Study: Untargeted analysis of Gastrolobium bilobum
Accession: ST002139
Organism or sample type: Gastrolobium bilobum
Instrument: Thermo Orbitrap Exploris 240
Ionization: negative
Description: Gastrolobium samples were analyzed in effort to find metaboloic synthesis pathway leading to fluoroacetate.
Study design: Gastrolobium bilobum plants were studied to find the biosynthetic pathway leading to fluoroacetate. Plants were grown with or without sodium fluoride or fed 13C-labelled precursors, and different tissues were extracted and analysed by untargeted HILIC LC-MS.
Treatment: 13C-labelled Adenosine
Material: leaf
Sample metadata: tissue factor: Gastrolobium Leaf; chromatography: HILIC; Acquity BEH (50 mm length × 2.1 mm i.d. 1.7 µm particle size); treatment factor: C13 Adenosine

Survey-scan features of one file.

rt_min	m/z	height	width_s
0.19	455.375	2.3e5	1
0.19	417.261	2.1e5	1
0.19	313.181	1.8e5	1
0.19	394.220	1.8e5	1
0.19	321.138	1.8e5	1
0.19	179.010	1.8e5	1
0.19	337.202	1.7e5	1
0.19	453.358	1.5e5	1
0.19	267.160	1.5e5	1
0.19	257.140	1.4e5	1
0.19	401.266	1.3e5	1
0.19	313.166	1.3e5	2
0.19	335.223	1.1e5	1
0.19	442.281	1.1e5	1
0.19	384.276	1.1e5	1
0.19	285.134	1.1e5	2
0.19	349.202	1.0e5	1
0.19	333.208	9.7e4	1
0.19	169.051	9.6e4	1
0.19	225.077	9.0e4	1
0.19	319.192	8.3e4	1
0.19	353.197	7.8e4	1
0.19	405.205	7.7e4	1
0.19	351.219	7.5e4	3
0.19	305.174	7.2e4	3
0.19	351.181	7.0e4	1
0.19	357.229	6.6e4	1
0.19	462.290	6.4e4	2
0.19	359.186	6.2e4	2
0.19	434.268	6.1e4	2
0.19	355.286	6.0e4	2
0.19	297.135	5.9e4	1
0.19	283.119	5.1e4	3
0.19	430.227	6.2e5	1
0.19	299.150	6.0e5	1
0.19	274.177	6.0e5	1
0.19	432.333	5.6e5	1
0.19	209.155	5.0e5	1
0.19	449.324	4.7e5	1
0.19	416.338	4.4e5	1
